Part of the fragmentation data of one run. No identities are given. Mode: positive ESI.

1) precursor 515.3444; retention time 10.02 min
132.9879 ... 65.1%; 157.1171 ... 55.8%; 176.9620 ... 58.1%; 208.9609 ... 62.8%; 256.2578 ... 51.2%
283.2632 ... 41.8%; 286.9768 ... 51.2%; 291.2306 ... 51.2%; 327.1955 ... 65.1%; 330.9515 ... 37.2%
343.2931 ... 48.8%; 373.3925 ... 44.2%; 374.1761 ... 37.2%; 382.2528 ... 37.2%; 411.2661 ... 44.2%
441.0099 ... 60.4%; 450.1715 ... 69.8%; 456.2229 ... 74.4%; 456.3356 ... 39.5%; 477.3476 ... 67.4%
512.5027 ... 39.5%; 513.3339 ... 100.0%; 513.3799 ... 51.2%; 513.4708 ... 37.2%; 513.5093 ... 51.2%

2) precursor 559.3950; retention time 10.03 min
84.0480 ... 64.6%; 157.1196 ... 60.4%; 158.9582 ... 54.2%; 171.1385 ... 39.6%; 183.0612 ... 56.3%
198.9819 ... 52.1%; 261.1628 ... 56.3%; 305.1467 ... 33.3%; 339.0967 ... 54.2%; 352.7992 ... 35.4%
388.9822 ... 33.3%; 413.0263 ... 54.2%; 457.2755 ... 41.7%; 459.3552 ... 60.4%; 464.4235 ... 35.4%
473.2722 ... 52.1%; 503.3507 ... 56.3%; 516.3290 ... 45.9%; 518.9438 ... 54.2%; 541.0419 ... 70.8%
556.4056 ... 43.8%; 556.5174 ... 45.9%; 557.2117 ... 41.7%; 557.3237 ... 39.6%; 557.3741 ... 100.0%

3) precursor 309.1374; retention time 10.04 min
107.0694 ... 73.2%; 151.0785 ... 56.1%; 183.9450 ... 46.4%; 219.1676 ... 68.3%; 233.1936 ... 39.0%
243.9340 ... 41.5%; 250.0976 ... 58.6%; 268.1592 ... 68.3%; 297.2325 ... 100.0%

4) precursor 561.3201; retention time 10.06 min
102.0593 ... 5.0%; 132.9843 ... 4.2%; 152.1192 ... 5.3%; 177.0090 ... 4.2%; 183.0696 ... 3.2%
189.0121 ... 4.0%; 190.8972 ... 5.0%; 205.1345 ... 4.2%; 226.9489 ... 4.7%; 245.0755 ... 5.2%
282.2835 ... 5.2%; 299.3087 ... 4.2%; 310.3065 ... 5.8%; 327.3373 ... 8.6%; 337.8207 ... 3.5%
438.2732 ... 3.9%; 458.3036 ... 6.6%; 515.3146 ... 17.3%; 515.4290 ... 4.5%; 516.3282 ... 13.7%
517.9789 ... 4.5%; 533.3177 ... 4.8%; 558.4283 ... 4.5%; 559.1260 ... 5.2%; 559.3805 ... 100.0%
559.5215 ... 33.5%; 559.5965 ... 4.8%; 561.3264 ... 95.9%

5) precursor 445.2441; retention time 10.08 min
109.0982 ... 4.3%; 216.9195 ... 4.9%; 225.0660 ... 3.2%; 226.1147 ... 3.2%; 243.1162 ... 5.2%
247.1734 ... 3.4%; 283.1576 ... 3.4%; 296.1945 ... 3.2%; 341.1953 ... 4.1%; 343.2086 ... 4.3%
347.1412 ... 3.4%; 353.2302 ... 2.9%; 378.3432 ... 3.1%; 399.2041 ... 5.2%; 399.2379 ... 9.0%
400.2390 ... 6.1%; 401.2480 ... 5.9%; 443.1748 ... 5.2%; 443.2224 ... 3.4%; 443.2967 ... 35.8%
443.3402 ... 43.3%; 445.2409 ... 100.0%

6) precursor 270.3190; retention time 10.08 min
83.0859 ... 49.2%; 85.1003 ... 35.6%; 99.1200 ... 64.4%; 100.0751 ... 35.6%; 101.0703 ... 54.3%
132.9909 ... 52.5%; 161.0241 ... 54.3%; 176.1215 ... 35.6%; 195.1369 ... 39.0%; 211.1115 ... 44.1%
227.2520 ... 30.5%; 254.2497 ... 52.5%; 268.2656 ... 100.0%

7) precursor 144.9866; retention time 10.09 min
80.9404 ... 6.7%; 85.0396 ... 12.7%; 121.9668 ... 100.0%; 122.9641 ... 5.5%; 131.9411 ... 3.9%
131.9613 ... 50.4%

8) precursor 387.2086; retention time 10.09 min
148.9514 ... 17.0%; 191.0333 ... 12.1%; 219.0262 ... 11.5%; 220.9523 ... 15.4%; 227.1233 ... 12.1%
285.1241 ... 13.2%; 317.0049 ... 10.4%; 341.1946 ... 80.8%; 342.2020 ... 12.6%; 371.2298 ... 11.0%
385.2572 ... 100.0%

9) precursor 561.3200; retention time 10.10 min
98.9832 ... 3.1%; 127.0250 ... 3.7%; 138.9807 ... 2.8%; 167.0683 ... 2.6%; 226.1206 ... 4.2%
226.9490 ... 3.2%; 243.2819 ... 2.7%; 297.0617 ... 3.9%; 310.3076 ... 2.7%; 311.1429 ... 2.8%
327.3363 ... 4.5%; 353.2223 ... 2.6%; 372.1571 ... 2.4%; 389.1818 ... 3.8%; 400.2493 ... 3.1%
419.2277 ... 3.4%; 422.9621 ... 4.3%; 469.3061 ... 2.8%; 470.3115 ... 4.3%; 479.3259 ... 2.7%
503.3355 ... 2.7%; 516.3152 ... 6.1%; 524.3949 ... 4.0%; 559.0395 ... 3.2%; 559.1264 ... 2.8%
559.3846 ... 93.8%; 559.5181 ... 27.6%; 561.3243 ... 100.0%

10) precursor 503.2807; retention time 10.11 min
87.0417 ... 5.5%; 221.2017 ... 6.9%; 242.8911 ... 3.3%; 267.1249 ... 4.6%; 286.9848 ... 3.8%
290.9636 ... 3.8%; 292.9615 ... 2.9%; 293.9381 ... 2.9%; 299.9268 ... 4.9%; 329.8118 ... 5.5%
333.9917 ... 3.6%; 335.0006 ... 3.1%; 337.1641 ... 3.8%; 379.1473 ... 3.6%; 399.2291 ... 6.8%
401.2588 ... 4.0%; 412.2855 ... 6.2%; 416.2267 ... 4.0%; 437.2036 ... 3.8%; 443.3577 ... 3.3%
457.2773 ... 17.2%; 458.2800 ... 6.0%; 465.1656 ... 2.9%; 477.1874 ... 3.1%; 500.3642 ... 3.6%
501.2927 ... 4.7%; 501.3329 ... 10.6%; 503.2853 ... 100.0%

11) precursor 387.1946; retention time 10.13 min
90.9702 ... 3.5%; 107.9660 ... 4.1%; 117.0371 ... 5.2%; 124.1222 ... 3.3%; 177.1293 ... 5.2%
189.0167 ... 5.9%; 216.9222 ... 5.7%; 218.9205 ... 2.8%; 219.9192 ... 4.2%; 233.0826 ... 2.8%
283.1447 ... 5.2%; 283.2530 ... 2.8%; 340.3510 ... 3.5%; 341.1875 ... 7.5%; 359.2221 ... 2.9%
385.1215 ... 2.8%; 385.2544 ... 24.5%; 385.2950 ... 13.9%; 387.2002 ... 100.0%

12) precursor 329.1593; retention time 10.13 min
90.9721 ... 4.4%; 154.0589 ... 3.8%; 189.1115 ... 4.2%; 207.1261 ... 5.0%; 229.1862 ... 4.2%
262.9242 ... 4.8%; 272.9717 ... 5.9%; 283.1495 ... 3.6%; 310.3138 ... 4.8%; 329.1584 ... 100.0%

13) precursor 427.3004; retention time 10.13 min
90.9799 ... 5.9%; 151.0762 ... 5.0%; 164.0811 ... 5.6%; 175.0360 ... 4.3%; 175.1379 ... 6.5%
184.8895 ... 4.5%; 220.0937 ... 4.1%; 261.0723 ... 5.8%; 289.2189 ... 3.0%; 355.3371 ... 7.6%
356.9734 ... 3.7%; 359.2097 ... 4.8%; 379.3219 ... 4.6%; 385.1729 ... 4.5%; 406.9872 ... 4.5%
425.2975 ... 3.2%; 427.3016 ... 100.0%

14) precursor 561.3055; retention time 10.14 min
87.0446 ... 3.9%; 103.0759 ... 6.4%; 126.1057 ... 4.8%; 141.0518 ... 3.2%; 158.9680 ... 4.2%
175.1402 ... 3.9%; 210.1147 ... 2.9%; 226.9484 ... 5.0%; 270.9810 ... 4.1%; 282.2743 ... 6.6%
299.2995 ... 4.2%; 302.2125 ... 5.1%; 309.3229 ... 2.9%; 310.3073 ... 5.8%; 329.0204 ... 3.9%
395.2030 ... 3.9%; 430.3235 ... 2.9%; 469.3157 ... 5.7%; 473.2770 ... 3.5%; 479.3359 ... 6.7%
514.3759 ... 3.4%; 515.3210 ... 11.0%; 517.3259 ... 3.2%; 519.3445 ... 3.9%; 559.2577 ... 3.1%
559.3784 ... 100.0%; 559.4437 ... 11.1%; 559.5148 ... 51.2%

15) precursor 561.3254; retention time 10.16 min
195.0298 ... 4.6%; 225.1105 ... 4.6%; 225.8910 ... 3.7%; 226.9480 ... 11.3%; 227.0453 ... 3.5%
227.0959 ... 3.5%; 233.0366 ... 9.5%; 259.0372 ... 3.3%; 282.2784 ... 21.9%; 291.1989 ... 7.0%
303.1223 ... 5.4%; 310.3200 ... 3.7%; 311.3015 ... 5.8%; 400.2619 ... 4.3%; 457.2722 ... 6.5%
490.1844 ... 4.6%; 515.3141 ... 9.8%; 516.3195 ... 4.3%; 538.8688 ... 4.5%; 539.7780 ... 4.6%
555.6519 ... 7.4%; 558.3830 ... 3.5%; 558.5342 ... 4.1%; 559.1313 ... 9.5%; 559.3177 ... 12.8%
559.3808 ... 100.0%; 559.5220 ... 30.4%; 561.3189 ... 74.0%

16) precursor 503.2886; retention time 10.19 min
80.9463 ... 3.5%; 222.9786 ... 3.6%; 244.1210 ... 2.8%; 274.1168 ... 6.1%; 291.0612 ... 5.1%
311.2940 ... 3.8%; 341.2028 ... 3.0%; 358.1989 ... 2.8%; 359.2061 ... 4.3%; 366.0103 ... 3.9%
367.2147 ... 3.9%; 399.2389 ... 8.2%; 411.2694 ... 2.8%; 411.7375 ... 3.0%; 437.2099 ... 4.3%
437.9521 ... 6.4%; 445.2480 ... 3.9%; 456.9558 ... 3.1%; 457.2831 ... 12.5%; 458.2922 ... 8.4%
475.3172 ... 4.6%; 483.2224 ... 3.0%; 485.3507 ... 3.9%; 500.3345 ... 5.9%; 501.2771 ... 3.8%
501.3130 ... 7.1%; 501.3420 ... 17.8%; 503.2811 ... 100.0%

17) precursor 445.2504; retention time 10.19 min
104.9675 ... 4.4%; 107.9646 ... 4.2%; 191.0035 ... 2.6%; 192.9506 ... 3.2%; 216.9725 ... 2.9%
307.0429 ... 2.7%; 341.1897 ... 6.6%; 379.1984 ... 3.7%; 386.9398 ... 3.9%; 399.2299 ... 17.9%
443.1392 ... 3.9%; 443.2537 ... 9.2%; 443.3028 ... 23.9%; 443.3260 ... 22.3%; 445.2440 ... 100.0%

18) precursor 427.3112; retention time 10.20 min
90.9774 ... 100.0%; 141.1642 ... 17.3%; 164.9985 ... 12.7%; 184.9222 ... 20.0%; 191.8958 ... 22.7%
206.9160 ... 18.7%; 293.2067 ... 11.3%; 306.9411 ... 14.7%; 307.1870 ... 21.3%; 319.2978 ... 24.7%
343.2175 ... 16.7%; 380.3294 ... 21.3%; 410.0593 ... 16.0%; 410.4387 ... 13.3%; 425.0085 ... 25.3%
425.3115 ... 14.7%; 425.4566 ... 17.3%

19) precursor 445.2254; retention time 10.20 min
107.9680 ... 8.9%; 167.0692 ... 9.3%; 198.1196 ... 12.5%; 205.1056 ... 11.3%; 208.9669 ... 9.7%
209.9599 ... 12.1%; 251.1260 ... 16.1%; 260.7932 ... 7.7%; 286.1694 ... 12.5%; 294.7247 ... 12.1%
299.1438 ... 8.1%; 311.0480 ... 8.5%; 331.0109 ... 12.9%; 341.1878 ... 10.1%; 374.9797 ... 9.3%
389.2008 ... 10.5%; 399.2420 ... 12.5%; 427.2397 ... 11.3%; 428.1712 ... 8.5%; 442.3409 ... 6.5%
443.1423 ... 9.3%; 443.2579 ... 10.9%; 443.3023 ... 100.0%

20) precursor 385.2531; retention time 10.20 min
106.9661 ... 10.0%; 137.0544 ... 9.6%; 227.1819 ... 13.9%; 267.1139 ... 12.0%; 284.1510 ... 11.5%
295.1826 ... 15.3%; 298.9895 ... 13.9%; 301.2854 ... 11.0%; 318.9938 ... 13.4%; 338.3378 ... 12.0%
339.2527 ... 10.5%; 341.1975 ... 24.4%; 383.1765 ... 9.6%; 383.2023 ... 14.8%; 383.2702 ... 57.4%
385.2547 ... 100.0%

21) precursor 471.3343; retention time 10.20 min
107.0838 ... 47.8%; 117.0698 ... 54.4%; 167.0726 ... 54.4%; 203.0344 ... 50.0%; 292.1268 ... 43.5%
310.8358 ... 54.4%; 386.9919 ... 93.5%; 407.2766 ... 43.5%; 410.2404 ... 54.4%; 428.2636 ... 45.7%
433.2254 ... 54.4%; 468.1514 ... 43.5%; 468.3450 ... 45.7%; 468.5568 ... 34.8%; 469.3145 ... 65.3%
469.4172 ... 100.0%; 469.7367 ... 43.5%

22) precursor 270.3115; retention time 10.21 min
204.0294 ... 100.0%; 255.1246 ... 64.9%; 268.2717 ... 94.6%

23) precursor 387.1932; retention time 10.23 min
107.9683 ... 20.2%; 133.0768 ... 16.9%; 161.1343 ... 16.3%; 177.0722 ... 12.4%; 184.8918 ... 15.2%
201.0724 ... 12.4%; 217.0194 ... 17.4%; 218.9177 ... 14.0%; 219.0194 ... 9.6%; 251.1792 ... 12.9%
258.8386 ... 11.2%; 320.2442 ... 23.6%; 321.1328 ... 14.6%; 341.1345 ... 12.9%; 341.1965 ... 56.2%
342.1844 ... 11.2%; 348.9981 ... 30.9%; 385.2550 ... 100.0%

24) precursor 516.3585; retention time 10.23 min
84.0431 ... 13.8%; 98.9825 ... 13.8%; 106.9664 ... 11.6%; 107.0689 ... 10.1%; 120.9855 ... 12.2%
124.9357 ... 9.5%; 140.0680 ... 15.3%; 198.0102 ... 13.8%; 249.0969 ... 15.9%; 257.2653 ... 11.1%
279.1220 ... 15.3%; 328.8225 ... 10.1%; 328.8521 ... 9.5%; 341.2015 ... 16.4%; 351.0051 ... 12.2%
380.9217 ... 13.2%; 387.0708 ... 15.9%; 441.7886 ... 12.7%; 448.9695 ... 11.1%; 457.3024 ... 9.5%
469.3038 ... 16.4%; 479.3176 ... 28.6%; 502.3786 ... 19.6%; 513.4119 ... 12.2%; 513.5043 ... 11.6%
514.4131 ... 12.7%; 514.4743 ... 10.6%; 516.3611 ... 100.0%

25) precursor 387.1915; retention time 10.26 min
99.0787 ... 9.9%; 103.0397 ... 13.7%; 263.3189 ... 14.1%; 341.1914 ... 21.2%; 359.9621 ... 10.4%
384.8777 ... 10.8%; 385.2555 ... 100.0%

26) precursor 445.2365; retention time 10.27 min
95.0865 ... 3.3%; 197.1248 ... 3.8%; 295.1803 ... 8.5%; 341.2020 ... 13.3%; 354.2288 ... 2.7%
399.1790 ... 3.3%; 399.2326 ... 13.8%; 400.2398 ... 3.0%; 405.2160 ... 2.5%; 417.2656 ... 3.3%
424.4034 ... 3.3%; 425.4483 ... 3.3%; 443.2051 ... 3.4%; 443.3026 ... 14.3%; 443.4148 ... 2.5%
445.2417 ... 100.0%

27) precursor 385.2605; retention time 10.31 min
124.0452 ... 8.0%; 173.0754 ... 8.0%; 217.0686 ... 4.9%; 217.0920 ... 6.2%; 227.0256 ... 9.3%
243.1685 ... 7.1%; 251.0038 ... 4.9%; 265.2849 ... 11.4%; 316.9795 ... 8.6%; 338.3426 ... 6.2%
339.3457 ... 9.9%; 341.1892 ... 16.7%; 383.1725 ... 18.2%; 383.2785 ... 86.7%; 385.2554 ... 100.0%

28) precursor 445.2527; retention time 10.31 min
208.9575 ... 9.7%; 231.1739 ... 8.8%; 255.1549 ... 10.1%; 280.2575 ... 9.7%; 323.8159 ... 11.0%
329.0424 ... 7.9%; 349.1260 ... 12.3%; 357.3966 ... 7.5%; 371.2203 ... 11.4%; 374.9558 ... 8.8%
380.9875 ... 11.0%; 399.2249 ... 15.8%; 400.2462 ... 23.2%; 400.9912 ... 10.5%; 442.2875 ... 9.2%
442.3378 ... 11.4%; 443.0160 ... 16.7%; 443.0498 ... 9.2%; 443.2279 ... 11.0%; 443.2958 ... 100.0%
443.3382 ... 90.8%

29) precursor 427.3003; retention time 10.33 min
90.9779 ... 13.8%; 256.1058 ... 4.3%; 293.1761 ... 5.3%; 358.1995 ... 4.8%; 375.2933 ... 5.0%
383.1613 ... 5.0%; 423.8110 ... 6.5%; 424.4928 ... 7.5%; 425.2845 ... 15.8%; 425.3560 ... 4.0%
427.3031 ... 100.0%

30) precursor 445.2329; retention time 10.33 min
160.0328 ... 13.9%; 188.0368 ... 11.2%; 284.7298 ... 8.1%; 287.1124 ... 7.2%; 289.1793 ... 8.1%
295.1842 ... 7.6%; 323.2128 ... 7.6%; 342.1976 ... 12.6%; 353.2330 ... 8.5%; 353.6601 ... 9.0%
354.2331 ... 16.6%; 354.6786 ... 15.2%; 399.2385 ... 7.6%; 429.2208 ... 9.9%; 443.2376 ... 12.6%
443.2942 ... 100.0%; 443.3298 ... 48.9%

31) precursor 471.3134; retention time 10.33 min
107.9643 ... 100.0%; 133.0860 ... 54.8%; 136.0707 ... 69.0%; 138.1317 ... 50.0%; 182.8911 ... 69.0%
228.8806 ... 66.7%; 251.0503 ... 59.5%; 258.1777 ... 66.7%; 338.2726 ... 73.8%; 353.1585 ... 54.8%
382.9832 ... 59.5%; 406.9182 ... 40.5%; 411.2111 ... 57.1%; 413.2239 ... 50.0%; 423.1859 ... 52.4%
429.9928 ... 61.9%; 468.3436 ... 42.9%; 468.4204 ... 50.0%; 468.8068 ... 95.2%; 469.3154 ... 42.9%
469.3767 ... 42.9%

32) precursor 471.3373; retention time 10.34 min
107.9674 ... 81.6%; 116.0505 ... 68.4%; 134.0865 ... 55.3%; 135.1136 ... 52.6%; 140.0424 ... 68.4%
149.0426 ... 60.5%; 178.1228 ... 63.2%; 208.8887 ... 55.3%; 237.0043 ... 86.8%; 309.8139 ... 42.1%
319.9835 ... 86.8%; 337.1966 ... 63.2%; 370.2343 ... 63.2%; 425.3701 ... 60.5%; 429.2715 ... 71.0%
432.9718 ... 57.9%; 468.3128 ... 50.0%; 468.3483 ... 60.5%; 468.4155 ... 100.0%; 469.2301 ... 47.4%
469.4133 ... 52.6%

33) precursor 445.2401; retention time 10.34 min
205.1113 ... 3.8%; 208.8922 ... 2.6%; 226.9515 ... 3.2%; 250.1339 ... 3.2%; 283.1511 ... 1.8%
295.1901 ... 2.2%; 299.1476 ... 4.4%; 341.1704 ... 3.9%; 399.2330 ... 5.4%; 399.3460 ... 3.8%
416.2256 ... 2.4%; 427.3598 ... 2.1%; 442.3484 ... 2.6%; 442.9995 ... 3.1%; 443.1294 ... 3.3%
443.2631 ... 4.6%; 443.2963 ... 13.0%; 443.3326 ... 9.0%; 445.2414 ... 100.0%

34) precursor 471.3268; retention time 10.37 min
90.9720 ... 4.7%; 135.1168 ... 7.5%; 180.1797 ... 5.9%; 197.9828 ... 5.4%; 277.0599 ... 3.2%
283.1667 ... 4.9%; 317.1216 ... 3.0%; 348.1830 ... 3.9%; 353.2693 ... 4.2%; 355.2491 ... 3.0%
365.0319 ... 8.7%; 401.0821 ... 4.2%; 426.2809 ... 4.0%; 429.1920 ... 3.7%; 442.8307 ... 4.9%
452.3143 ... 3.2%; 466.3106 ... 4.9%; 468.1865 ... 3.0%; 468.4068 ... 5.0%; 468.4705 ... 3.0%
469.4186 ... 3.2%; 469.7328 ... 2.8%; 471.3289 ... 100.0%

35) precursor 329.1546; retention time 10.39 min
90.9791 ... 14.3%; 147.9158 ... 5.8%; 149.0965 ... 7.7%; 152.9549 ... 8.7%; 158.9620 ... 4.2%
159.0058 ... 6.3%; 208.9081 ... 5.8%; 209.8915 ... 5.3%; 268.2645 ... 4.2%; 269.8634 ... 5.6%
283.1537 ... 11.6%; 284.1287 ... 6.1%; 284.8141 ... 5.3%; 309.2422 ... 6.3%; 311.2657 ... 6.6%
327.1451 ... 4.8%; 327.2088 ... 7.1%; 327.3896 ... 6.6%; 329.1583 ... 100.0%

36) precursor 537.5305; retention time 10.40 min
140.0743 ... 6.1%; 145.1017 ... 8.3%; 168.9688 ... 4.5%; 274.8013 ... 4.9%; 281.0909 ... 6.7%
281.2961 ... 30.8%; 282.1902 ... 4.9%; 282.2787 ... 100.0%; 283.2822 ... 25.2%; 285.0328 ... 5.8%
299.3085 ... 28.6%; 301.3199 ... 4.5%; 309.3307 ... 8.8%; 368.9937 ... 6.3%; 415.8083 ... 5.4%
475.9747 ... 4.9%; 479.3309 ... 4.9%; 488.8395 ... 4.9%; 503.2974 ... 6.1%; 505.7817 ... 5.0%
509.2820 ... 4.3%; 509.8449 ... 4.5%; 525.4338 ... 4.5%; 535.3715 ... 7.6%; 535.4431 ... 10.4%
535.5436 ... 5.4%; 535.7453 ... 4.7%; 537.5322 ... 43.2%

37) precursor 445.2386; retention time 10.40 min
90.9768 ... 4.8%; 102.8741 ... 6.0%; 163.1118 ... 4.1%; 170.9671 ... 6.8%; 200.1021 ... 4.5%
261.1234 ... 6.4%; 341.2034 ... 6.8%; 369.1457 ... 6.6%; 385.9809 ... 4.1%; 399.2292 ... 22.3%
400.2421 ... 9.9%; 404.9633 ... 4.1%; 412.0909 ... 3.3%; 425.1389 ... 5.0%; 438.8313 ... 6.6%
442.3628 ... 4.7%; 442.9958 ... 3.1%; 443.2484 ... 5.4%; 443.3049 ... 23.6%; 445.2433 ... 100.0%

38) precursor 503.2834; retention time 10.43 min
82.9485 ... 3.5%; 87.0415 ... 2.6%; 107.9705 ... 4.8%; 120.9719 ... 3.6%; 198.0809 ... 3.9%
218.9254 ... 3.5%; 219.0361 ... 3.6%; 225.1494 ... 4.4%; 284.2527 ... 6.1%; 298.0280 ... 2.8%
337.7910 ... 4.6%; 386.3119 ... 3.8%; 435.9749 ... 2.6%; 437.1970 ... 5.8%; 457.2752 ... 7.1%
458.2953 ... 3.5%; 458.9859 ... 3.1%; 459.2779 ... 4.1%; 464.9930 ... 3.9%; 478.3185 ... 4.1%
485.4884 ... 4.8%; 501.2185 ... 3.6%; 501.3432 ... 17.3%; 501.4283 ... 3.8%; 503.2842 ... 100.0%

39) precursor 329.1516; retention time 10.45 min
90.9748 ... 13.4%; 158.9648 ... 4.9%; 167.0951 ... 7.5%; 212.8706 ... 5.3%; 244.0868 ... 9.0%
249.0868 ... 5.3%; 283.1322 ... 9.9%; 327.2191 ... 10.7%; 329.1552 ... 100.0%

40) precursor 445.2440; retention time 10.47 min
80.9472 ... 3.5%; 117.0870 ... 2.4%; 185.0469 ... 3.9%; 232.8578 ... 3.1%; 273.0933 ... 2.3%
319.1803 ... 2.1%; 340.2223 ... 2.1%; 356.8320 ... 2.3%; 385.1186 ... 2.1%; 399.2378 ... 16.1%
441.0081 ... 4.3%; 443.2998 ... 23.0%; 443.3344 ... 24.2%; 445.2385 ... 100.0%

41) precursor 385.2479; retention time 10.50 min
150.9774 ... 14.4%; 171.0260 ... 15.5%; 177.1669 ... 13.9%; 200.8554 ... 8.6%; 259.1097 ... 15.0%
295.1593 ... 15.5%; 318.9983 ... 14.4%; 319.2210 ... 13.4%; 339.3423 ... 12.3%; 341.1966 ... 43.3%
383.2750 ... 100.0%

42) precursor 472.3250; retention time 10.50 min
80.9465 ... 44.4%; 135.1180 ... 66.7%; 194.1188 ... 62.2%; 288.1577 ... 55.5%; 337.2267 ... 55.5%
371.2423 ... 40.0%; 389.9782 ... 53.3%; 400.3269 ... 40.0%; 425.9995 ... 66.7%; 427.2542 ... 75.5%
435.2631 ... 100.0%; 467.8066 ... 55.5%; 469.4039 ... 60.0%

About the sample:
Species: Homo sapiens
Instrument: maXis impact HD
Preparation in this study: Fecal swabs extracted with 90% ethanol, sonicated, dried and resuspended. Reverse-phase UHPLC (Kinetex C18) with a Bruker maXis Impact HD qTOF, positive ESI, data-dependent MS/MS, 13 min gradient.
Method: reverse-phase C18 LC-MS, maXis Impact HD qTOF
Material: stool (fecal swab)
Extract: 90% ethanol-water
Project: American Gut Phase 1 - Metabolomics
Tags: human, stool, fecal, metabolome
